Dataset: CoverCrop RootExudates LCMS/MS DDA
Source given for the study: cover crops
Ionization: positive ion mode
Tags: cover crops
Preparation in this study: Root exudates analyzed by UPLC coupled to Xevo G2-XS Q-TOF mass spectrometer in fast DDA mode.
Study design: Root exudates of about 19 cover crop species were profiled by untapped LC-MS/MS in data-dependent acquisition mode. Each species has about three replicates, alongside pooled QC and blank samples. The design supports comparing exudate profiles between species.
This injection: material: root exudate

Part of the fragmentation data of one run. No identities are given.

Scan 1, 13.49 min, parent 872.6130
mz,intensity
117.091,100
175.133,59
180.228,51
208.157,46
248.175,59
274.187,72
278.173,52
561.426,69
830.564,51
845.615,51

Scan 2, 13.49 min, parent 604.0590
mz,intensity
59.050,44
102.106,48
114.118,59
116.077,56
132.109,41
289.291,44
387.375,100
403.741,80
504.330,46
518.849,54

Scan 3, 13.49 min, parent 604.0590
mz,intensity
128.076,38
175.127,38
273.188,47
379.747,55
400.107,37
427.343,100
439.776,60
489.806,56
559.382,41
577.404,37

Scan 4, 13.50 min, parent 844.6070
mz,intensity
233.175,14
327.254,33
337.240,13
373.086,12
527.353,33
605.353,19
762.970,13
805.857,22
829.545,33
844.596,100

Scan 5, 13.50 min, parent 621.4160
mz,intensity
157.119,29
177.117,42
274.141,25
295.182,27
311.298,24
346.245,100
501.304,25
577.255,33
589.408,25
590.500,25

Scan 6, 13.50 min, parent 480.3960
mz,intensity
98.986,100
111.123,7
126.098,7
133.092,19
256.231,30
312.091,12
397.130,11
441.283,12
441.328,20
462.448,9

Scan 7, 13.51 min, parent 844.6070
mz,intensity
111.054,12
327.252,30
454.391,10
534.982,17
567.255,29
574.475,11
655.403,17
656.404,14
765.555,17
844.619,100

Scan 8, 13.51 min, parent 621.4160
mz,intensity
177.036,3
208.119,3
213.140,3
307.278,11
310.123,5
335.137,3
453.415,4
546.570,5
600.039,4
621.425,100

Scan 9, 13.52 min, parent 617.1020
mz,intensity
235.098,79
275.269,95
315.240,100
363.200,57
368.166,57
445.279,88
462.749,55
558.485,69
571.436,90
581.562,67

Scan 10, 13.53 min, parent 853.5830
mz,intensity
100.093,5
177.103,3
219.160,3
280.174,3
316.206,2
517.887,6
567.389,2
772.634,3
796.363,2
853.580,100

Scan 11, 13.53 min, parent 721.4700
mz,intensity
215.139,4
275.154,3
360.246,4
548.281,3
620.405,3
678.407,4
678.447,4
686.498,3
694.478,4
721.479,100

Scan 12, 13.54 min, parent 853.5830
mz,intensity
292.214,2
294.184,3
491.370,3
595.468,2
772.601,2
792.511,2
815.632,2
820.605,3
823.585,2
853.581,100

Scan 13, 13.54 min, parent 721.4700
mz,intensity
121.104,7
133.087,6
149.133,6
157.106,8
235.158,7
302.077,6
509.425,9
514.298,19
617.624,6
721.467,100

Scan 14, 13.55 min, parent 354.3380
mz,intensity
83.087,62
105.070,44
114.016,46
186.189,75
228.232,50
252.189,52
255.187,100
267.002,94
301.101,77
310.128,48

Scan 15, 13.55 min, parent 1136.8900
mz,intensity
115.110,40
173.155,76
231.192,32
272.720,21
274.694,28
289.241,100
350.265,32
427.401,27
1028.139,30
1076.328,23

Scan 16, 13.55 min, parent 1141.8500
mz,intensity
485.271,8
592.235,9
599.213,8
692.466,8
843.326,8
883.239,16
969.679,10
975.650,11
995.882,9
1141.866,100

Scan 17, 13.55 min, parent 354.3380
mz,intensity
84.099,58
88.074,42
107.084,48
112.964,58
149.058,40
199.050,48
285.189,48
293.213,56
309.135,44
310.264,100

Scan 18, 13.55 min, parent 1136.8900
mz,intensity
101.096,8
115.079,12
173.152,32
231.191,16
291.223,9
855.047,9
1082.833,13
1096.229,15
1103.758,8
1136.906,100

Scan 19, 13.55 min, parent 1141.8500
mz,intensity
225.095,3
485.243,3
550.946,3
757.526,10
809.796,3
837.497,3
841.609,5
921.579,3
973.091,3
1141.847,100

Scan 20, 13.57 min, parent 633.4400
mz,intensity
207.145,100
208.138,97
239.145,85
355.288,62
370.259,82
376.232,68
382.229,59
570.270,71
590.505,97
622.581,76

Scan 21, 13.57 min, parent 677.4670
mz,intensity
157.121,90
215.165,56
337.239,67
339.252,69
465.345,67
492.441,100
527.330,60
554.008,54
597.532,73
598.353,60

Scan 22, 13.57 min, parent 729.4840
mz,intensity
81.069,52
87.052,58
100.119,73
101.060,100
213.105,62
235.166,44
451.249,42
487.217,50
684.259,50
699.428,60

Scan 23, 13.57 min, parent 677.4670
mz,intensity
157.130,100
175.140,24
213.108,26
237.099,22
282.181,19
420.243,19
542.848,30
551.486,29
595.432,18
627.871,19

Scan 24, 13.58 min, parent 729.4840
mz,intensity
160.004,7
195.130,17
277.188,8
302.215,11
418.268,8
441.341,15
570.417,7
647.406,11
667.496,10
729.477,100

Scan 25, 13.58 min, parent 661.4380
mz,intensity
147.129,4
158.119,4
222.154,11
253.050,4
301.191,4
309.206,3
374.046,3
389.271,8
408.765,5
661.443,100

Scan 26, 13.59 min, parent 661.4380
mz,intensity
112.111,56
117.098,62
265.101,56
279.053,100
281.211,64
375.316,92
390.852,69
491.271,87
615.483,82
643.596,62

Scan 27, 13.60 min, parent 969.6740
mz,intensity
115.055,14
214.136,17
244.163,17
258.108,15
386.281,17
857.860,18
877.582,17
955.671,19
961.159,16
969.682,100

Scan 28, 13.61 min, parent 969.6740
mz,intensity
276.947,64
313.232,82
440.193,64
443.279,86
469.323,89
571.384,100
712.562,86
728.450,89
875.061,68
896.618,68

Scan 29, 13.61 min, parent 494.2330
mz,intensity
87.049,11
137.128,7
224.945,37
224.964,8
225.950,15
270.263,7
271.245,7
404.263,9
450.262,100
451.270,15

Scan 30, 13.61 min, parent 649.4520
mz,intensity
59.050,19
177.116,30
223.179,40
233.181,25
243.197,25
460.256,16
471.366,14
532.408,13
533.381,34
649.445,100

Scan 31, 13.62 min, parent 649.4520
mz,intensity
81.070,67
233.169,77
327.202,64
428.473,85
459.707,64
524.380,85
553.656,69
570.491,97
582.504,74
586.496,100

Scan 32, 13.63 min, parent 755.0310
mz,intensity
117.093,26
157.100,27
186.125,100
215.139,20
233.177,25
244.167,20
273.189,16
302.207,19
447.286,25
621.417,18

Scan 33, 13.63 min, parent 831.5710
mz,intensity
115.071,5
219.097,4
221.085,6
281.053,5
295.106,7
355.066,21
355.081,8
568.188,4
635.658,5
831.563,100

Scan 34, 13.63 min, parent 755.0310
mz,intensity
117.097,39
157.100,48
186.121,81
186.133,100
215.145,32
244.167,67
273.192,78
302.210,34
447.302,51
563.383,35

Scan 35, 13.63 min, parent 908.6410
mz,intensity
113.062,73
223.134,86
281.187,73
389.274,98
484.849,82
505.327,100
750.615,96
771.639,55
834.968,55
881.584,73

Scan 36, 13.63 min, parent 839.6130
mz,intensity
113.061,66
152.052,92
204.139,39
247.203,49
277.120,74
372.108,43
470.361,41
544.889,100
553.424,56
644.502,43

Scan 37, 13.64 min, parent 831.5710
mz,intensity
108.088,3
221.092,7
281.047,4
355.072,24
356.095,3
369.139,7
485.317,4
570.856,3
735.473,2
831.565,100

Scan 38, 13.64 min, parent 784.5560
mz,intensity
117.097,65
123.043,99
175.131,100
186.139,63
244.169,32
273.201,41
273.699,65
293.126,33
748.682,73
784.548,87

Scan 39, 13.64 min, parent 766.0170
mz,intensity
101.107,71
115.078,72
175.130,100
227.207,50
255.272,48
295.229,69
305.294,52
331.219,53
677.446,91
722.545,53

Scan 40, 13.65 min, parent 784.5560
mz,intensity
99.075,32
117.097,47
175.135,65
186.123,87
204.166,100
215.145,92
389.264,99
554.454,27
759.081,30
784.548,39

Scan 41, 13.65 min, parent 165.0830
mz,intensity
66.034,6
67.036,5
84.046,7
94.068,7
107.077,4
123.082,6
124.087,100
146.118,8
148.081,11
163.058,5

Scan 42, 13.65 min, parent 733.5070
mz,intensity
149.102,38
261.175,48
374.238,50
561.106,44
632.605,38
654.172,48
676.444,42
715.526,76
716.735,39
733.504,100

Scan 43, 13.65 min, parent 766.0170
mz,intensity
233.165,5
307.270,5
313.175,5
403.099,14
408.311,7
467.353,5
547.494,5
610.518,9
740.149,5
766.006,100

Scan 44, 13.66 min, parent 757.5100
mz,intensity
264.109,1
375.326,1
431.002,1
435.322,1
439.310,1
682.487,1
713.596,1
719.549,1
721.419,1
757.517,100

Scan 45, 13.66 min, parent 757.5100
mz,intensity
87.050,2
99.080,1
101.059,2
287.161,1
328.229,1
375.373,1
597.405,3
686.246,6
716.346,1
757.516,100

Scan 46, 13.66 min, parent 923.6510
mz,intensity
59.048,7
217.177,8
274.189,7
334.219,8
429.089,11
471.856,14
666.459,14
697.772,10
891.629,8
923.651,100

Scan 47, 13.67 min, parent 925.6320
mz,intensity
115.083,3
283.303,5
319.742,4
387.231,5
474.283,6
531.905,4
781.169,3
862.600,5
864.774,3
925.621,100

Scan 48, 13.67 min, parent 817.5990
mz,intensity
110.068,9
117.093,17
233.177,16
335.179,10
614.072,8
737.005,11
799.631,16
802.009,8
809.609,8
817.606,100

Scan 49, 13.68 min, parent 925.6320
mz,intensity
144.923,4
311.210,3
312.261,3
448.122,4
465.431,3
604.437,4
662.443,3
753.504,3
891.635,4
925.636,100

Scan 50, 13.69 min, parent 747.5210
mz,intensity
101.060,100
117.091,16
206.138,11
207.129,15
217.057,24
275.209,38
294.202,25
436.373,13
477.262,12
520.336,11

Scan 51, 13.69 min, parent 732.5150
mz,intensity
157.127,76
159.145,60
309.709,52
353.213,52
476.342,100
477.388,56
587.473,60
611.351,56
687.471,48
732.525,78

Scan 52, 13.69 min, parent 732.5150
mz,intensity
84.090,24
157.121,100
206.137,27
206.147,45
291.225,23
305.312,40
652.422,29
668.434,22
688.530,28
715.501,58

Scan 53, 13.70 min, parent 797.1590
mz,intensity
59.056,6
175.128,9
186.128,38
207.156,7
215.148,10
273.186,10
454.406,7
634.099,12
712.474,10
797.155,100

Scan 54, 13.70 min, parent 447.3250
mz,intensity
73.046,7
147.068,18
149.024,100
150.028,8
207.028,9
223.068,7
341.011,11
341.028,5
343.012,7
398.383,5

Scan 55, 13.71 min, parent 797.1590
mz,intensity
115.082,5
117.097,5
175.128,6
256.279,4
273.193,11
389.252,5
496.403,4
651.086,5
782.003,4
797.162,100

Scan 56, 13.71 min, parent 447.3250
mz,intensity
71.092,12
73.059,10
149.020,61
149.030,100
150.028,11
207.034,28
223.070,16
341.016,17
343.022,48
429.095,11

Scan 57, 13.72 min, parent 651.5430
mz,intensity
120.073,4
209.089,4
249.143,4
299.241,4
353.373,4
501.826,4
569.949,5
583.388,4
589.504,4
651.549,100

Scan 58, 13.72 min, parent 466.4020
mz,intensity
86.061,22
114.054,100
196.130,89
196.141,66
203.154,31
288.061,11
361.184,13
385.213,13
425.363,13
425.410,13

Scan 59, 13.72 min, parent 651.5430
mz,intensity
216.087,57
310.226,51
336.335,59
341.329,88
411.360,51
570.550,80
579.558,45
607.340,49
623.365,100
624.381,45

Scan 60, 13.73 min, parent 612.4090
mz,intensity
97.064,11
111.003,14
183.173,12
423.308,29
529.270,11
529.284,12
561.369,19
565.378,13
576.462,12
612.404,100

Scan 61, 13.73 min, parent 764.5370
mz,intensity
100.118,100
115.077,49
133.085,40
175.139,43
225.221,35
299.297,38
492.050,42
590.491,46
666.420,39
714.105,86

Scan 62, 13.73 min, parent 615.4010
mz,intensity
178.112,18
213.021,17
260.210,22
262.182,18
273.224,26
300.210,30
311.220,20
326.249,18
338.318,17
615.399,100

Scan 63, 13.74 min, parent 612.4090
mz,intensity
318.212,6
371.255,8
385.091,10
425.195,8
490.965,7
525.758,11
556.311,7
564.393,13
584.358,9
612.412,100

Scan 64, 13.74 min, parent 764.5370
mz,intensity
100.115,56
117.095,58
137.106,24
158.131,28
175.133,32
273.143,25
421.379,36
665.467,71
697.448,30
764.531,100

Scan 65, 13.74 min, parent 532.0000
mz,intensity
133.102,100
318.190,96
331.223,71
337.122,86
356.726,86
486.452,71
521.983,75

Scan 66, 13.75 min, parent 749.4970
mz,intensity
281.216,56
307.271,56
335.304,74
423.202,100
463.312,67
497.298,54
505.335,79
657.248,67
685.608,100
706.318,67

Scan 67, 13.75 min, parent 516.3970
mz,intensity
85.057,16
127.113,19
133.096,41
155.147,12
155.155,17
171.138,13
303.239,28
346.290,15
355.274,53
355.288,100

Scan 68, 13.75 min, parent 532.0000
mz,intensity
60.054,53
155.146,93
301.200,53
371.236,53
405.326,50
449.166,70
464.887,80
471.774,53
515.443,100
527.013,65

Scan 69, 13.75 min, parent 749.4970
mz,intensity
111.123,19
173.095,12
298.251,20
396.243,29
483.801,12
507.318,13
571.267,16
665.156,17
688.526,13
749.486,100

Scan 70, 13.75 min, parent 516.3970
mz,intensity
127.120,37
211.911,23
327.256,93
348.655,26
355.277,42
355.291,61
356.285,31
356.298,100
450.270,30
516.405,30

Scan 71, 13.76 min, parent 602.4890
mz,intensity
231.144,49
282.160,45
283.256,38
297.280,44
318.208,36
320.261,85
465.140,55
471.225,36
555.342,42
585.496,100

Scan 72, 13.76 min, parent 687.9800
mz,intensity
115.074,46
195.118,61
206.145,100
279.014,45
358.068,76
389.397,65
460.661,72
489.347,65
528.364,77
687.970,76

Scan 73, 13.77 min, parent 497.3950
mz,intensity
125.096,53
131.075,66
204.052,47
256.273,71
283.186,61
328.104,61
336.154,100
457.357,71

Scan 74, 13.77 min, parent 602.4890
mz,intensity
83.089,47
103.074,49
125.057,63
202.142,67
242.165,56
269.243,47
320.255,53
349.216,65
534.069,100
584.454,63

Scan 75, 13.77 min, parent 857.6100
mz,intensity
115.079,15
175.136,12
201.130,11
215.064,9
505.338,14
579.925,10
603.128,14
811.808,16
839.577,10
857.614,100

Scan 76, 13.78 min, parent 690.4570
mz,intensity
135.118,8
158.129,9
364.380,14
433.262,12
544.035,12
584.399,26
608.955,11
628.435,9
638.385,8
690.450,100

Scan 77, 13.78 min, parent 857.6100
mz,intensity
157.072,66
172.108,80
216.153,76
219.164,100
535.350,86
549.364,60
667.624,94
758.567,58
814.213,60
815.572,70

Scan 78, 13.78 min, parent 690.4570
mz,intensity
303.174,52
321.224,55
419.285,100
470.323,59
481.398,52
481.446,73
601.502,80
635.223,75
667.193,59
688.802,98

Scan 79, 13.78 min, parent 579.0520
mz,intensity
147.105,68
149.026,87
163.146,100
202.991,97
241.200,63
302.197,66
338.231,79
378.026,61
447.307,63
477.175,66

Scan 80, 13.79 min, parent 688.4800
mz,intensity
87.038,52
117.089,79
133.096,100
157.127,98
178.122,57
216.178,60
231.168,78
353.230,55
455.215,79
674.224,74

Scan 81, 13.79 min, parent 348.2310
mz,intensity
97.100,56
184.127,72
208.112,58
212.138,56
261.179,94
297.020,94
305.177,50
307.223,61
331.193,61
331.317,100

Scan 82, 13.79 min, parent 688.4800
mz,intensity
97.109,31
99.084,27
115.078,33
157.116,69
157.126,100
177.119,53
206.145,48
606.959,29
626.433,29
688.487,73

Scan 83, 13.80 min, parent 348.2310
mz,intensity
151.109,43
166.135,41
248.160,43
249.063,35
260.169,35
319.137,35
331.172,78
348.233,100

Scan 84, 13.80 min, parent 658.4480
mz,intensity
177.103,37
206.106,58
208.117,77
255.103,37
265.154,37
269.198,100
385.185,50
420.109,97
614.436,60
642.441,38

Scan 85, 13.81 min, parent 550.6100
mz,intensity
109.093,61
125.138,100
233.181,63
299.307,46
310.174,46
386.199,43
397.419,46
474.245,52
534.457,74
548.676,54

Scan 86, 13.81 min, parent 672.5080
mz,intensity
100.113,55
177.112,72
221.141,67
234.171,98
403.111,42
413.401,44
549.504,100
592.376,47
644.414,52
672.511,61

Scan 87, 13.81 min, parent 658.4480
mz,intensity
133.079,41
133.091,89
205.089,57
292.295,44
330.241,38
380.257,44
459.275,67
550.959,100
559.403,49
652.357,94

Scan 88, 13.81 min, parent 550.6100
mz,intensity
95.085,38
100.114,35
147.115,100
179.068,44
195.112,46
200.171,46
259.208,33
415.361,37
431.786,37
440.209,51

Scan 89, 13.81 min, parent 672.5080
mz,intensity
97.062,67
215.169,81
253.211,64
307.218,52
448.278,55
533.238,62
590.971,83
622.405,100
631.468,57
645.064,83

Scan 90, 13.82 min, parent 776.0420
mz,intensity
101.063,100
158.136,67
159.102,59
186.129,66
261.141,59
333.240,64
429.274,76
622.407,74
694.979,74
701.484,57

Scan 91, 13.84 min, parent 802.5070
mz,intensity
115.071,6
228.209,6
299.252,6
382.447,7
394.104,6
432.262,6
712.588,6
757.467,6
788.465,6
802.507,100

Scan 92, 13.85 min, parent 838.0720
mz,intensity
233.185,3
488.384,1
594.516,2
607.341,1
622.517,1
679.413,2
737.492,1
755.389,2
792.672,1
838.070,100

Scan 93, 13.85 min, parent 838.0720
mz,intensity
100.092,2
100.116,2
281.888,1
380.401,1
543.352,2
585.570,2
697.478,4
793.694,5
827.460,2
838.071,100

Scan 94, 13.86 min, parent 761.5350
mz,intensity
100.110,89
247.155,89
487.362,86
491.344,93
599.454,79
623.050,100
642.460,93
658.411,86
659.394,93
680.955,79

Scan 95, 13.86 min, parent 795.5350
mz,intensity
117.090,86
253.157,46
262.196,81
277.843,50
330.096,46
353.250,100
467.387,77
628.897,62
708.952,56
749.450,48

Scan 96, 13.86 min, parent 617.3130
mz,intensity
64.978,9
151.074,8
165.156,5
304.206,6
360.973,6
443.289,5
463.145,7
495.500,8
576.504,6
617.321,100

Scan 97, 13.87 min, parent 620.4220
mz,intensity
117.063,38
153.129,21
238.100,30
321.230,21
325.303,21
353.191,22
385.191,27
539.936,24
603.500,29
620.413,100

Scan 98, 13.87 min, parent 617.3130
mz,intensity
177.110,21
262.105,19
267.234,19
294.245,22
357.204,21
361.114,19
572.545,21
576.502,100
577.498,24
600.503,71

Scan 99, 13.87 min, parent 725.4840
mz,intensity
233.194,17
568.323,12
581.451,11
624.398,11
625.423,19
663.443,12
680.440,25
685.436,35
686.455,21
725.489,100

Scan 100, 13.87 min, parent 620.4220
mz,intensity
202.055,60
232.178,63
248.154,60
295.134,42
308.223,56
409.914,42
539.486,56
561.395,100
566.303,46
618.406,46
